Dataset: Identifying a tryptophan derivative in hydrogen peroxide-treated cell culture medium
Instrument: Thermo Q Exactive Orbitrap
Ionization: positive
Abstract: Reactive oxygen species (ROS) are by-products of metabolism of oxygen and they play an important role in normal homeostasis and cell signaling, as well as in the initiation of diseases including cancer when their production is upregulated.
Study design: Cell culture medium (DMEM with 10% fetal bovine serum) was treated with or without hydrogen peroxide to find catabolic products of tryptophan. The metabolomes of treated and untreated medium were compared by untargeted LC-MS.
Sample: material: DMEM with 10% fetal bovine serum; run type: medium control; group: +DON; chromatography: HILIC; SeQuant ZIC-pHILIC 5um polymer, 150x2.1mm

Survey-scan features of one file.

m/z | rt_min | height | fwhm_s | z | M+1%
92.1586 | 7.70 | 9.6e4 | 9 | - | -
319.0535 | 7.70 | 8.2e4 | 24 | - | -
92.0623 | 7.70 | 7.9e4 | 12 | - | -
184.0024 | 7.70 | 7.7e4 | 14 | - | -
118.0161 | 7.70 | 7.4e4 | 17 | - | -
127.0613 | 7.70 | 6.4e4 | 12 | - | -
87.1031 | 7.70 | 6.3e4 | 6 | - | -
192.9438 | 7.70 | 5.6e4 | 19 | - | -
157.0801 | 7.70 | 4.8e4 | 12 | - | -
209.0513 | 7.70 | 4.0e4 | 12 | - | -
86.1118 | 7.72 | 4.6e5 | 11 | 1 | 9
92.0948 | 7.72 | 4.0e5 | 15 | - | -
173.1279 | 7.72 | 2.9e5 | 16 | - | -
132.0462 | 7.72 | 1.3e5 | 14 | - | -
145.1332 | 7.72 | 1.1e5 | 18 | - | -
80.0500 | 7.72 | 1.1e5 | 18 | - | -
118.1559 | 7.72 | 8.1e4 | 11 | - | -
82.0657 | 7.72 | 7.9e4 | 13 | - | -
115.0756 | 7.72 | 7.5e4 | 15 | - | -
285.1774 | 7.72 | 6.2e4 | 10 | - | -
274.0700 | 7.72 | 5.6e4 | 15 | - | -
92.1269 | 7.74 | 4.4e5 | 15 | - | -
139.0881 | 7.74 | 4.3e5 | 10 | - | -
154.0833 | 7.74 | 1.4e5 | 14 | - | -
138.1218 | 7.74 | 1.4e5 | 18 | - | -
112.0508 | 7.74 | 1.3e5 | 18 | - | -
217.0957 | 7.74 | 1.1e5 | 14 | - | -
225.0286 | 7.74 | 1.0e5 | 16 | - | -
187.0708 | 7.74 | 5.5e4 | 23 | - | -
348.1604 | 7.74 | 4.0e4 | 9 | - | -
373.2030 | 7.74 | 3.7e4 | 13 | - | -
248.1484 | 7.74 | 3.6e4 | 13 | - | -
190.1066 | 7.76 | 2.4e5 | 27 | - | -
263.1955 | 7.76 | 1.3e5 | 11 | - | -
281.1414 | 7.76 | 9.9e4 | 19 | - | -
184.0632 | 7.76 | 6.2e4 | 17 | - | -
115.4055 | 7.76 | 4.4e4 | 4 | - | -
186.9376 | 7.76 | 4.0e4 | 32 | - | -
355.1776 | 7.76 | 3.9e4 | 11 | - | -
279.2510 | 7.76 | 3.6e4 | 24 | - | -
74.0872 | 7.78 | 2.6e5 | 13 | - | -
180.1450 | 7.78 | 1.7e5 | 16 | - | -
343.1884 | 7.78 | 1.5e5 | 21 | - | -
301.1496 | 7.78 | 1.4e5 | 18 | - | -
133.0768 | 7.78 | 1.4e5 | 18 | - | -
257.0734 | 7.78 | 1.3e5 | 18 | - | -
137.1122 | 7.78 | 1.1e5 | 15 | - | -
270.2126 | 7.78 | 1.1e5 | 10 | - | -
366.1857 | 7.78 | 1.0e5 | 14 | - | -
423.2761 | 7.78 | 9.0e4 | 11 | - | -
416.2594 | 7.78 | 6.0e4 | 11 | - | -
130.0864 | 7.78 | 5.3e4 | 29 | - | -
349.1862 | 7.78 | 5.0e4 | 10 | - | -
467.1873 | 7.78 | 4.6e4 | 53 | - | -
268.1413 | 7.78 | 4.5e4 | 24 | - | -
97.0652 | 7.78 | 4.0e4 | 15 | - | -
279.2541 | 7.78 | 3.8e4 | 28 | - | -
103.9556 | 7.78 | 3.6e4 | 29 | - | -
132.1278 | 7.80 | 3.2e5 | 11 | - | -
87.0940 | 7.80 | 2.5e5 | 16 | - | -
206.1030 | 7.80 | 1.7e5 | 20 | - | -
125.0823 | 7.80 | 1.3e5 | 70 | - | -
106.0499 | 7.80 | 8.6e4 | 8 | - | -
350.2055 | 7.80 | 7.5e4 | 11 | - | -
205.0813 | 7.80 | 7.3e4 | 13 | - | -
336.1752 | 7.80 | 7.0e4 | 9 | - | -
292.1945 | 7.80 | 6.0e4 | 11 | - | -
131.6820 | 7.80 | 5.6e4 | 8 | - | -
273.0472 | 7.80 | 5.3e4 | 13 | - | -
302.0954 | 7.80 | 5.2e4 | 31 | - | -
70.0739 | 7.80 | 5.2e4 | 15 | - | -
132.5200 | 7.80 | 4.0e4 | 15 | - | -
131.6855 | 7.80 | 3.8e4 | 10 | - | -
139.0882 | 7.83 | 3.8e5 | 8 | - | -
155.1536 | 7.83 | 1.1e5 | 15 | - | -
161.1005 | 7.83 | 7.3e4 | 5 | - | -
461.6227 | 7.83 | 5.5e4 | 31 | - | -
132.5234 | 7.83 | 4.4e4 | 10 | - | -
325.1973 | 7.83 | 3.9e4 | 13 | - | -
318.2991 | 7.83 | 3.9e4 | 34 | - | -
118.0626 | 7.85 | 4.8e5 | 13 | 1 | 5
150.0238 | 7.85 | 1.9e5 | 25 | - | -
266.1602 | 7.85 | 1.6e5 | 31 | - | -
262.1276 | 7.85 | 1.5e5 | 22 | - | -
235.0916 | 7.85 | 5.0e4 | 17 | - | -
316.2835 | 7.85 | 4.4e4 | 27 | - | -
466.2270 | 7.85 | 4.3e4 | 24 | - | -
197.1642 | 7.87 | 1.4e5 | 21 | - | -
119.0834 | 7.87 | 7.8e4 | 16 | - | -
117.1026 | 7.87 | 7.4e4 | 13 | - | -
904.7871 | 7.87 | 4.8e4 | 32 | - | -
251.1231 | 7.87 | 4.8e4 | 9 | - | -
232.1170 | 7.87 | 4.2e4 | 14 | - | -
353.4311 | 7.87 | 3.7e4 | 31 | - | -
301.0921 | 7.89 | 3.5e5 | 30 | - | -
127.0727 | 7.89 | 3.3e5 | 14 | - | -
286.1518 | 7.89 | 2.5e5 | 23 | - | -
212.1511 | 7.89 | 1.7e5 | 24 | - | -
302.1199 | 7.89 | 1.2e5 | 22 | - | -
261.1435 | 7.89 | 9.7e4 | 29 | - | -
252.1012 | 7.89 | 7.8e4 | 15 | - | -
153.0706 | 7.89 | 7.7e4 | 23 | - | -
93.0452 | 7.89 | 4.6e4 | 27 | - | -
209.1528 | 7.89 | 4.2e4 | 16 | - | -
115.0868 | 7.89 | 3.8e4 | 26 | - | -
194.0838 | 7.91 | 1.2e5 | 20 | - | -
308.1337 | 7.91 | 5.8e4 | 26 | - | -
138.0784 | 7.94 | 1.6e5 | 12 | - | -
133.0601 | 7.94 | 9.7e4 | 15 | - | -
134.0309 | 7.94 | 4.8e4 | 17 | - | -
109.0846 | 7.94 | 4.8e4 | 16 | - | -
248.0943 | 7.94 | 4.2e4 | 10 | - | -
104.0338 | 7.94 | 4.0e4 | 12 | - | -
172.1520 | 7.94 | 3.9e4 | 27 | - | -
155.1546 | 7.94 | 3.9e4 | 10 | - | -
904.7720 | 7.94 | 3.8e4 | 15 | - | -
138.0192 | 7.97 | 2.4e5 | 13 | - | -
212.0392 | 7.97 | 1.7e5 | 26 | - | -
133.0035 | 7.97 | 1.3e5 | 15 | - | -
154.0720 | 7.97 | 1.3e5 | 16 | - | -
157.0644 | 7.97 | 1.2e5 | 15 | - | -
144.1017 | 7.97 | 1.0e5 | 15 | - | -
156.0008 | 7.97 | 8.0e4 | 19 | - | -
105.0426 | 7.97 | 5.0e4 | 17 | - | -
139.0204 | 7.97 | 4.9e4 | 21 | - | -
139.0801 | 7.97 | 4.6e4 | 20 | - | -
162.4542 | 7.97 | 4.2e4 | 13 | - | -
178.0535 | 8.00 | 1.8e5 | 15 | - | -
111.0593 | 8.00 | 1.3e5 | 15 | - | -
87.0268 | 8.00 | 1.3e5 | 15 | - | -
194.0215 | 8.00 | 1.3e5 | 16 | 1 | 18
157.0782 | 8.00 | 1.1e5 | 16 | - | -
234.0486 | 8.00 | 9.9e4 | 17 | - | -
361.1448 | 8.00 | 7.7e4 | 12 | - | -
172.0398 | 8.00 | 6.5e4 | 16 | - | -
206.0938 | 8.00 | 5.9e4 | 21 | - | -
154.0564 | 8.00 | 5.2e4 | 13 | - | -
172.0665 | 8.00 | 4.4e4 | 12 | - | -
178.1069 | 8.00 | 4.0e4 | 16 | - | -
154.0658 | 8.00 | 4.0e4 | 12 | - | -
108.0109 | 8.00 | 3.9e4 | 17 | - | -
102.0553 | 8.02 | 5.2e5 | 13 | - | -
91.0402 | 8.02 | 3.9e5 | 16 | - | -
151.0576 | 8.02 | 3.0e5 | 16 | - | -
200.0353 | 8.02 | 2.6e5 | 18 | - | -
151.0552 | 8.02 | 1.2e5 | 13 | - | -
367.1588 | 8.02 | 1.2e5 | 17 | - | -
144.0805 | 8.02 | 1.2e5 | 18 | - | -
118.0653 | 8.02 | 1.2e5 | 19 | - | -
416.1839 | 8.02 | 7.7e4 | 19 | - | -
166.1072 | 8.02 | 7.3e4 | 11 | - | -
158.0316 | 8.02 | 6.6e4 | 12 | - | -
89.0423 | 8.02 | 6.2e4 | 13 | - | -
160.1079 | 8.02 | 5.9e4 | 11 | - | -
259.0196 | 8.02 | 5.4e4 | 18 | - | -
228.0348 | 8.02 | 4.9e4 | 15 | - | -
170.0596 | 8.02 | 4.7e4 | 14 | - | -
150.0909 | 8.04 | 5.1e5 | 10 | - | -
146.0599 | 8.04 | 2.6e5 | 20 | - | -
243.0522 | 8.04 | 2.5e5 | 16 | 1 | 10
148.0602 | 8.04 | 2.2e5 | 22 | - | -
108.0603 | 8.04 | 1.5e5 | 12 | - | -
409.1858 | 8.04 | 8.8e4 | 11 | - | -
161.0916 | 8.04 | 5.8e4 | 16 | - | -
276.0712 | 8.04 | 5.3e4 | 17 | - | -
218.1531 | 8.04 | 4.4e4 | 36 | - | -
155.5329 | 8.04 | 4.1e4 | 10 | - | -
256.1070 | 8.04 | 4.1e4 | 10 | - | -
88.0910 | 8.06 | 3.5e5 | 7 | - | -
159.0915 | 8.06 | 1.6e5 | 19 | - | -
249.0601 | 8.06 | 1.5e5 | 18 | 1 | 15
132.0808 | 8.06 | 7.4e4 | 17 | - | -
158.1036 | 8.06 | 4.6e4 | 16 | - | -
295.1278 | 8.06 | 4.0e4 | 28 | - | -
70.0658 | 8.09 | 1.8e5 | 15 | - | -
272.1248 | 8.09 | 1.6e5 | 17 | - | -
121.0398 | 8.09 | 8.5e4 | 24 | - | -
154.0649 | 8.09 | 4.9e4 | 13 | - | -
188.1180 | 8.09 | 4.7e4 | 13 | - | -
288.1545 | 8.09 | 4.3e4 | 21 | - | -
149.0233 | 8.09 | 3.9e4 | 16 | - | -
264.1536 | 8.09 | 3.8e4 | 25 | - | -
162.1124 | 8.09 | 3.6e4 | 8 | - | -
130.0651 | 8.09 | 3.6e4 | 11 | - | -
199.1992 | 8.11 | 1.2e5 | 36 | - | -
184.0711 | 8.11 | 9.3e4 | 21 | - | -
156.1431 | 8.11 | 4.2e4 | 6 | - | -
139.0792 | 8.11 | 3.9e4 | 20 | - | -
166.9797 | 8.13 | 3.7e4 | 28 | - | -
88.0614 | 8.16 | 3.9e5 | 12 | - | -
88.1210 | 8.16 | 9.2e4 | 9 | - | -
157.0965 | 8.16 | 5.1e4 | 20 | - | -
188.0245 | 8.16 | 4.6e4 | 8 | - | -
236.0720 | 8.16 | 4.5e4 | 13 | - | -
166.0859 | 8.18 | 4.8e5 | 5 | 1 | 10
176.1131 | 8.18 | 2.7e5 | 5 | - | -
203.2225 | 8.18 | 2.5e5 | 5 | - | -
98.0717 | 8.18 | 2.5e5 | 5 | - | -
112.0872 | 8.18 | 1.9e5 | 6 | - | -
73.0767 | 8.18 | 1.8e5 | 5 | - | -
